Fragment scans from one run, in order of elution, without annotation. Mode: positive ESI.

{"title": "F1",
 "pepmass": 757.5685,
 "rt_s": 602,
 "msms": [[757.570, 1.000], [645.462, 0.156], [431.250, 0.094], [515.384, 0.070], [298.148, 0.052], [184.070, 0.050], [432.236, 0.050], [349.090, 0.050], [646.443, 0.049], [544.352, 0.048], [515.301, 0.043], [188.819, 0.037], [690.642, 0.037], [191.004, 0.037], [577.525, 0.037], [299.128, 0.036], [623.229, 0.036], [261.179, 0.036], [571.254, 0.036], [356.193, 0.034], [431.288, 0.034], [616.538, 0.034], [123.077, 0.034], [508.446, 0.033], [579.179, 0.033], [187.147, 0.033], [193.158, 0.033], [267.094, 0.033]]}

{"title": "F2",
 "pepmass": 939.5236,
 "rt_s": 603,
 "msms": [[939.527, 1.000], [642.250, 0.706], [556.201, 0.285], [641.223, 0.273], [922.546, 0.233], [921.517, 0.227], [542.194, 0.192], [541.198, 0.185], [643.235, 0.184], [419.176, 0.173], [555.203, 0.170], [630.246, 0.168], [861.494, 0.154], [874.721, 0.150], [937.576, 0.145], [613.229, 0.140], [543.169, 0.138], [742.566, 0.138], [595.243, 0.136], [445.283, 0.133], [699.505, 0.133], [611.236, 0.129], [661.195, 0.129], [688.260, 0.128], [623.200, 0.126], [644.415, 0.124], [672.262, 0.124], [570.212, 0.122]]}

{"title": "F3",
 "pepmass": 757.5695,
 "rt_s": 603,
 "msms": [[757.565, 1.000], [195.003, 0.151], [432.240, 0.127], [515.382, 0.118], [646.440, 0.078], [352.137, 0.074], [555.430, 0.074], [335.214, 0.069], [317.210, 0.065], [349.216, 0.064], [645.348, 0.062], [244.215, 0.060], [643.272, 0.056], [645.470, 0.056], [207.100, 0.054], [718.904, 0.054], [201.155, 0.053], [195.115, 0.052], [184.074, 0.052], [429.244, 0.051], [499.560, 0.050], [192.006, 0.049], [159.080, 0.048], [333.210, 0.048], [543.355, 0.048], [319.191, 0.047], [755.581, 0.046], [583.432, 0.045]]}

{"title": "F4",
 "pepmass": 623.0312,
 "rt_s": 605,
 "msms": [[623.032, 1.000], [540.006, 0.682], [477.991, 0.344], [475.990, 0.273], [455.991, 0.236], [558.015, 0.233], [393.971, 0.170], [413.972, 0.131], [541.010, 0.111], [309.949, 0.080], [415.979, 0.076], [398.972, 0.062], [457.980, 0.061], [602.026, 0.059], [373.966, 0.058], [291.944, 0.054], [248.981, 0.053], [329.965, 0.052], [349.970, 0.051], [559.016, 0.048], [287.953, 0.048], [353.959, 0.048], [246.917, 0.047], [125.992, 0.045], [411.975, 0.045], [245.938, 0.044], [331.958, 0.044], [620.381, 0.043]]}

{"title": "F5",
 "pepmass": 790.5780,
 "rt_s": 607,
 "msms": [[790.581, 1.000], [787.583, 0.136], [786.551, 0.105], [678.458, 0.102], [788.593, 0.102], [235.207, 0.064], [125.063, 0.061], [421.264, 0.054], [369.199, 0.048], [167.073, 0.047], [325.293, 0.047], [674.492, 0.047], [371.250, 0.045], [548.410, 0.045], [759.624, 0.045], [278.230, 0.043], [466.238, 0.043], [562.516, 0.043], [787.076, 0.042], [233.075, 0.042], [679.453, 0.042], [722.617, 0.042], [410.191, 0.041], [117.073, 0.040], [380.432, 0.039], [747.501, 0.039], [137.103, 0.038], [292.118, 0.038]]}

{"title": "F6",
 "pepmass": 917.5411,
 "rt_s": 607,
 "msms": [[589.242, 1.000], [590.243, 0.362], [675.281, 0.249], [529.223, 0.213], [917.543, 0.198], [561.247, 0.182], [676.285, 0.169], [552.270, 0.137], [589.171, 0.133], [551.258, 0.126], [530.224, 0.108], [607.266, 0.095], [591.243, 0.093], [914.684, 0.092], [488.219, 0.074], [621.220, 0.074], [487.206, 0.073], [553.288, 0.073], [677.287, 0.072], [887.571, 0.069], [649.193, 0.067], [579.260, 0.062], [591.300, 0.062], [560.242, 0.060], [638.278, 0.060], [674.267, 0.059], [592.273, 0.057], [608.261, 0.054]]}

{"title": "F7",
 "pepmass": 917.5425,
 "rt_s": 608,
 "msms": [[589.247, 1.000], [675.280, 0.551], [917.549, 0.329], [590.244, 0.296], [529.224, 0.294], [488.217, 0.144], [676.266, 0.131], [530.232, 0.120], [902.532, 0.109], [620.256, 0.094], [551.264, 0.084], [639.269, 0.083], [609.267, 0.077], [552.272, 0.071], [561.245, 0.069], [885.521, 0.069], [534.242, 0.066], [589.105, 0.063], [597.266, 0.063], [886.544, 0.061], [403.257, 0.060], [533.217, 0.060], [133.088, 0.060], [557.220, 0.059], [591.343, 0.059], [589.154, 0.058], [353.108, 0.057], [609.459, 0.057]]}

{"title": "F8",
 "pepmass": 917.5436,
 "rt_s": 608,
 "msms": [[589.245, 1.000], [590.244, 0.731], [529.215, 0.537], [675.285, 0.391], [676.295, 0.238], [591.257, 0.210], [561.250, 0.186], [551.266, 0.170], [639.293, 0.168], [900.533, 0.165], [593.261, 0.161], [552.271, 0.159], [557.210, 0.159], [883.543, 0.151], [579.222, 0.146], [594.273, 0.140], [487.193, 0.135], [537.231, 0.131], [534.249, 0.128], [901.548, 0.128], [885.486, 0.125], [903.564, 0.122], [182.142, 0.119], [562.262, 0.116], [830.552, 0.111], [501.224, 0.109], [475.294, 0.108], [636.226, 0.108]]}

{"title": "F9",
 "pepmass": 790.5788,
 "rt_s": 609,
 "msms": [[790.581, 1.000], [787.580, 0.249], [678.450, 0.180], [101.070, 0.153], [333.203, 0.143], [786.549, 0.143], [575.503, 0.136], [105.066, 0.135], [786.610, 0.120], [333.145, 0.118], [724.551, 0.114], [788.577, 0.114], [495.356, 0.112], [213.052, 0.108], [549.323, 0.107], [676.578, 0.107], [427.288, 0.103], [668.951, 0.102], [787.042, 0.098], [548.391, 0.095], [761.488, 0.094], [417.276, 0.091], [620.474, 0.090], [662.079, 0.090], [151.087, 0.089], [337.089, 0.087], [787.923, 0.087], [759.329, 0.085]]}

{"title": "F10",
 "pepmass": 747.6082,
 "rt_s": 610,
 "msms": [[747.608, 1.000], [745.579, 0.216], [192.982, 0.177], [704.867, 0.174], [194.995, 0.170], [211.144, 0.168], [551.498, 0.160], [341.186, 0.152], [745.624, 0.152], [383.139, 0.151], [173.135, 0.145], [238.219, 0.144], [439.361, 0.144], [717.559, 0.144], [189.166, 0.142], [189.002, 0.138], [257.152, 0.135], [208.109, 0.129], [261.218, 0.129], [377.316, 0.121], [402.267, 0.119], [289.176, 0.117], [347.308, 0.113], [441.321, 0.113], [440.320, 0.110], [633.426, 0.105], [699.507, 0.101], [271.315, 0.096]]}

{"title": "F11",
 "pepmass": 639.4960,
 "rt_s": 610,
 "msms": [[639.494, 1.000], [223.082, 0.129], [360.104, 0.114], [366.934, 0.101], [337.323, 0.096], [585.376, 0.089], [636.426, 0.085], [636.668, 0.083], [637.556, 0.083], [621.396, 0.082], [337.206, 0.081], [343.351, 0.079], [367.132, 0.079], [361.303, 0.076], [452.686, 0.073], [562.217, 0.061], [637.441, 0.061], [413.069, 0.058], [381.240, 0.049], [619.271, 0.049], [501.357, 0.032], [326.909, 0.031], [637.501, 0.031]]}

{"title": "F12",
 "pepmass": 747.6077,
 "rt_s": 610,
 "msms": [[747.618, 1.000], [745.583, 0.381], [377.319, 0.263], [745.487, 0.144], [111.079, 0.142], [733.599, 0.139], [173.096, 0.125], [188.149, 0.116], [573.421, 0.116], [145.100, 0.112], [256.148, 0.109], [307.239, 0.109], [719.553, 0.106], [264.134, 0.105], [423.363, 0.099], [497.414, 0.098], [717.546, 0.098], [551.503, 0.096], [231.133, 0.095], [245.114, 0.095], [397.205, 0.095], [183.137, 0.091], [365.141, 0.089], [370.237, 0.088], [744.036, 0.086], [508.382, 0.085], [393.245, 0.083], [481.382, 0.082]]}

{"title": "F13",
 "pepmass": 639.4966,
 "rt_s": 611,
 "msms": [[639.503, 1.000], [173.064, 0.130], [619.896, 0.130], [585.465, 0.115], [327.228, 0.106], [217.035, 0.098], [185.093, 0.091], [230.205, 0.089], [201.128, 0.085], [153.156, 0.084], [303.201, 0.084], [337.267, 0.084], [278.236, 0.076], [227.166, 0.070], [165.159, 0.065], [637.533, 0.065], [312.293, 0.062], [329.241, 0.061], [464.416, 0.061], [636.540, 0.058], [552.262, 0.057], [190.135, 0.051], [607.462, 0.049], [308.292, 0.047], [455.445, 0.041], [630.200, 0.037]]}

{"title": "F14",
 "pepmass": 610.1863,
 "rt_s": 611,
 "msms": [[355.068, 1.000], [285.008, 0.852], [356.072, 0.593], [239.095, 0.552], [267.003, 0.534], [221.083, 0.447], [300.060, 0.359], [149.045, 0.356], [299.060, 0.327], [167.054, 0.296], [281.052, 0.262], [418.993, 0.200], [400.987, 0.191], [265.018, 0.157], [422.662, 0.148], [151.042, 0.136], [269.010, 0.136], [331.194, 0.127], [333.201, 0.127], [420.999, 0.127], [204.998, 0.123], [227.064, 0.121], [333.227, 0.120], [419.212, 0.118], [302.076, 0.114], [426.172, 0.114], [166.069, 0.112], [344.969, 0.111]]}

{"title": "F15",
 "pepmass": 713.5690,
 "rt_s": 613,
 "msms": [[713.566, 1.000], [433.307, 0.258], [365.267, 0.191], [653.544, 0.131], [692.655, 0.081], [654.549, 0.073], [280.263, 0.064], [262.254, 0.060], [263.253, 0.056], [693.651, 0.046], [366.273, 0.040], [298.270, 0.034], [246.228, 0.032], [281.270, 0.031], [710.663, 0.030], [245.218, 0.028], [264.263, 0.028], [124.089, 0.026], [136.126, 0.024], [709.739, 0.024], [234.236, 0.023], [622.036, 0.022], [211.039, 0.021], [215.179, 0.021], [257.307, 0.021], [201.176, 0.021], [434.315, 0.021], [655.551, 0.021]]}

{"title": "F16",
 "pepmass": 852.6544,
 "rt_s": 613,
 "msms": [[852.654, 1.000], [317.218, 0.088], [713.536, 0.081], [283.937, 0.074], [397.386, 0.071], [169.064, 0.061], [680.942, 0.061], [135.117, 0.059], [193.153, 0.059], [273.209, 0.056], [355.059, 0.053], [752.579, 0.052], [642.257, 0.049], [683.492, 0.048], [720.620, 0.048], [507.422, 0.047], [670.478, 0.046], [767.500, 0.046], [146.983, 0.046], [217.105, 0.046], [368.199, 0.045], [701.589, 0.045], [676.607, 0.044], [613.394, 0.043], [641.508, 0.043], [388.257, 0.043], [706.527, 0.043], [308.987, 0.042]]}

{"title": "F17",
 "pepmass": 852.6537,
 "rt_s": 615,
 "msms": [[852.653, 1.000], [219.098, 0.178], [375.230, 0.157], [276.067, 0.148], [571.477, 0.143], [732.575, 0.137], [833.134, 0.125], [290.248, 0.122], [676.622, 0.122], [676.665, 0.122], [211.068, 0.117], [521.244, 0.115], [190.903, 0.113], [849.708, 0.112], [295.123, 0.108], [333.103, 0.108], [383.124, 0.107], [849.566, 0.103], [408.360, 0.102], [440.251, 0.100], [441.238, 0.100], [489.104, 0.100], [317.181, 0.098], [525.329, 0.097], [573.358, 0.097], [246.019, 0.095], [401.061, 0.092], [680.558, 0.088]]}

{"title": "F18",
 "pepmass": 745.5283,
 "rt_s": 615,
 "msms": [[433.309, 1.000], [195.004, 0.529], [657.449, 0.443], [742.502, 0.377], [176.990, 0.321], [253.202, 0.240], [435.322, 0.234], [434.311, 0.209], [558.386, 0.203], [551.500, 0.181], [616.438, 0.181], [319.059, 0.179], [658.456, 0.178], [335.157, 0.174], [146.034, 0.170], [743.621, 0.168], [728.511, 0.167], [189.170, 0.163], [335.216, 0.161], [408.179, 0.161], [493.322, 0.159], [402.207, 0.157], [251.199, 0.152], [339.171, 0.152], [301.141, 0.148], [524.326, 0.148], [628.462, 0.143], [743.512, 0.143]]}

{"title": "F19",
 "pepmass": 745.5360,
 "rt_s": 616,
 "msms": [[433.310, 1.000], [195.003, 0.888], [743.569, 0.210], [434.306, 0.207], [657.446, 0.204], [745.539, 0.178], [492.322, 0.157], [658.474, 0.154], [367.190, 0.153], [742.511, 0.142], [179.109, 0.129], [335.215, 0.127], [658.413, 0.126], [551.504, 0.124], [505.323, 0.114], [728.535, 0.113], [742.555, 0.113], [741.559, 0.108], [298.083, 0.106], [317.203, 0.106], [727.561, 0.104], [493.327, 0.103], [144.057, 0.101], [225.220, 0.100], [140.033, 0.099], [199.135, 0.099], [194.120, 0.095], [607.914, 0.095]]}

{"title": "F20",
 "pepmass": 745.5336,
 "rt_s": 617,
 "msms": [[433.301, 1.000], [195.003, 0.960], [335.218, 0.336], [434.314, 0.233], [505.333, 0.225], [616.442, 0.223], [743.706, 0.217], [617.432, 0.201], [658.434, 0.196], [657.452, 0.195], [336.220, 0.190], [492.317, 0.190], [742.508, 0.187], [743.506, 0.187], [743.559, 0.182], [507.340, 0.179], [616.472, 0.170], [491.304, 0.158], [353.269, 0.152], [617.253, 0.151], [575.456, 0.147], [336.253, 0.144], [195.029, 0.138], [521.282, 0.134], [551.518, 0.132], [505.441, 0.129], [506.329, 0.129], [710.536, 0.129]]}

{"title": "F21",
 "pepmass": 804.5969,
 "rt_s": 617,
 "msms": [[184.074, 1.000], [691.444, 0.711], [263.130, 0.629], [399.330, 0.579], [733.707, 0.573], [610.361, 0.553], [733.636, 0.547], [451.353, 0.535], [177.006, 0.516], [726.979, 0.510], [700.815, 0.497], [199.995, 0.478], [640.515, 0.478], [294.365, 0.466], [223.146, 0.459], [571.109, 0.459], [617.422, 0.428], [784.439, 0.428], [221.115, 0.409], [319.218, 0.396], [348.148, 0.396], [177.170, 0.390], [266.160, 0.390], [720.552, 0.390], [335.249, 0.377], [670.237, 0.371], [410.943, 0.365], [743.349, 0.365]]}

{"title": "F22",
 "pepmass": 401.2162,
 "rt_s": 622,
 "msms": [[352.678, 1.000], [353.183, 0.754], [353.679, 0.320], [354.178, 0.215], [117.959, 0.115], [248.067, 0.112], [354.686, 0.088], [352.892, 0.086], [344.662, 0.085], [325.163, 0.080], [395.967, 0.073], [240.060, 0.070], [267.940, 0.070], [361.033, 0.069], [292.088, 0.068], [118.969, 0.068], [348.002, 0.063], [303.841, 0.062], [399.380, 0.062], [291.081, 0.057], [329.046, 0.057], [348.997, 0.056], [388.706, 0.055], [313.031, 0.054], [366.681, 0.054], [249.074, 0.051], [375.200, 0.048], [394.147, 0.043]]}

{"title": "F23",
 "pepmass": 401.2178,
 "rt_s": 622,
 "msms": [[352.678, 1.000], [353.680, 0.453], [354.177, 0.365], [353.187, 0.298], [344.662, 0.287], [354.674, 0.193], [248.077, 0.166], [249.089, 0.157], [118.962, 0.136], [191.146, 0.123], [336.994, 0.118], [345.660, 0.118], [133.976, 0.114], [361.036, 0.110], [247.095, 0.101], [399.248, 0.097], [246.092, 0.091], [264.054, 0.088], [399.271, 0.088], [346.677, 0.082], [330.985, 0.081], [142.005, 0.080], [330.808, 0.075], [349.985, 0.071], [271.104, 0.070], [263.055, 0.060], [355.902, 0.060], [147.118, 0.059]]}

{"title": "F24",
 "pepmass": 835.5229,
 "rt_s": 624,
 "msms": [[173.077, 1.000], [174.083, 0.190], [105.069, 0.120], [238.148, 0.092], [203.102, 0.085], [135.101, 0.081], [272.200, 0.081], [355.072, 0.080], [832.598, 0.073], [769.286, 0.070], [301.202, 0.070], [333.244, 0.070], [686.418, 0.070], [237.108, 0.068], [163.148, 0.067], [686.347, 0.067], [819.661, 0.061], [307.201, 0.060], [677.470, 0.060], [552.259, 0.060], [175.120, 0.059], [662.587, 0.057], [265.097, 0.056], [686.473, 0.056], [253.200, 0.055], [645.003, 0.055], [775.649, 0.055], [607.382, 0.054]]}

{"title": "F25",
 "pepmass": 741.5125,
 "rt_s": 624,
 "msms": [[195.001, 1.000], [599.514, 0.738], [739.489, 0.597], [137.133, 0.592], [173.125, 0.481], [306.284, 0.447], [171.115, 0.432], [685.426, 0.422], [335.213, 0.408], [161.130, 0.403], [256.999, 0.393], [739.836, 0.393], [266.853, 0.388], [123.114, 0.374], [337.270, 0.369], [259.057, 0.354], [220.180, 0.349], [327.295, 0.349], [452.375, 0.320], [477.185, 0.316], [496.252, 0.311], [687.476, 0.311], [159.116, 0.301], [187.150, 0.301], [598.465, 0.296], [482.377, 0.291], [153.083, 0.281], [203.178, 0.281]]}

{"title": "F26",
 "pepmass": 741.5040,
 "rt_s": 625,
 "msms": [[685.437, 1.000], [195.003, 0.945], [599.517, 0.782], [739.561, 0.568], [162.978, 0.479], [247.158, 0.436], [171.111, 0.423], [551.507, 0.415], [739.484, 0.389], [177.010, 0.380], [459.175, 0.363], [737.505, 0.350], [199.049, 0.325], [351.241, 0.325], [646.455, 0.312], [600.533, 0.308], [245.225, 0.299], [439.193, 0.299], [315.165, 0.291], [423.319, 0.291], [175.143, 0.286], [203.178, 0.286], [284.113, 0.282], [394.249, 0.282], [216.050, 0.278], [552.520, 0.274], [321.205, 0.269], [739.179, 0.261]]}

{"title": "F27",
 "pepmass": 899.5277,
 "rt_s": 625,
 "msms": [[899.530, 1.000], [662.566, 0.163], [292.149, 0.113], [133.100, 0.108], [457.047, 0.107], [529.199, 0.104], [733.648, 0.104], [515.246, 0.102], [801.709, 0.097], [601.423, 0.091], [235.201, 0.084], [546.187, 0.083], [815.061, 0.083], [895.845, 0.083], [685.444, 0.082], [733.567, 0.082], [897.682, 0.080], [329.205, 0.079], [592.265, 0.076], [396.145, 0.073], [219.163, 0.071], [392.985, 0.071], [840.549, 0.071], [575.219, 0.068], [814.573, 0.068], [855.993, 0.068], [886.538, 0.068], [347.209, 0.066]]}

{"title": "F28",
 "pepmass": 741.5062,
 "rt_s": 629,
 "msms": [[741.500, 1.000], [195.000, 0.118], [317.224, 0.064], [109.102, 0.062], [551.506, 0.050], [738.689, 0.048], [739.354, 0.047], [739.506, 0.046], [335.224, 0.045], [674.596, 0.043], [264.242, 0.041], [657.445, 0.041], [222.144, 0.040], [115.024, 0.039], [709.535, 0.039], [259.228, 0.039], [343.220, 0.038], [423.360, 0.036], [703.000, 0.036], [392.266, 0.035], [350.256, 0.035], [345.156, 0.034], [391.283, 0.034], [449.398, 0.034], [193.066, 0.033], [658.933, 0.033], [711.533, 0.033], [477.181, 0.032]]}

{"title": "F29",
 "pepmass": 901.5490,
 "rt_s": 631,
 "msms": [[563.225, 1.000], [623.255, 0.835], [624.251, 0.604], [901.548, 0.415], [622.245, 0.363], [575.261, 0.172], [607.255, 0.166], [564.232, 0.150], [843.583, 0.147], [590.239, 0.119], [625.245, 0.112], [563.150, 0.098], [857.622, 0.094], [593.273, 0.092], [204.066, 0.084], [561.198, 0.080], [565.277, 0.080], [592.214, 0.080], [242.287, 0.079], [834.658, 0.078], [591.221, 0.076], [761.574, 0.076], [609.272, 0.075], [359.040, 0.071], [899.711, 0.071], [155.102, 0.070], [550.225, 0.069], [135.112, 0.067]]}

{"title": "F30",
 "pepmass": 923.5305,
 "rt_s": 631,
 "msms": [[569.217, 1.000], [646.238, 0.598], [645.227, 0.398], [570.220, 0.329], [923.532, 0.285], [920.614, 0.215], [571.224, 0.203], [615.224, 0.150], [919.663, 0.129], [642.329, 0.085], [648.258, 0.074], [430.164, 0.073], [645.173, 0.072], [471.229, 0.069], [644.221, 0.069], [493.256, 0.068], [572.222, 0.067], [644.989, 0.067], [758.589, 0.067], [684.272, 0.066], [657.277, 0.064], [269.167, 0.060], [158.966, 0.057], [418.116, 0.057], [645.289, 0.057], [542.238, 0.056], [683.266, 0.056], [844.598, 0.056]]}

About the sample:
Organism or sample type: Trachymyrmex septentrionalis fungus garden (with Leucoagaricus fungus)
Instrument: maXis
Study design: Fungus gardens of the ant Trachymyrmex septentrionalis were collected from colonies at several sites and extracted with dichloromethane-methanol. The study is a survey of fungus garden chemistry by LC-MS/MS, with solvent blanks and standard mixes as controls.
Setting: North Carolina (colony collection site)
Health: healthy
Method: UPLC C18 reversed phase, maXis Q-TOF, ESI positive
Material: fungus garden
Extract: dichloromethane-methanol 2:1
Latitude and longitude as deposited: 34.41 N, 78.98 W
Title: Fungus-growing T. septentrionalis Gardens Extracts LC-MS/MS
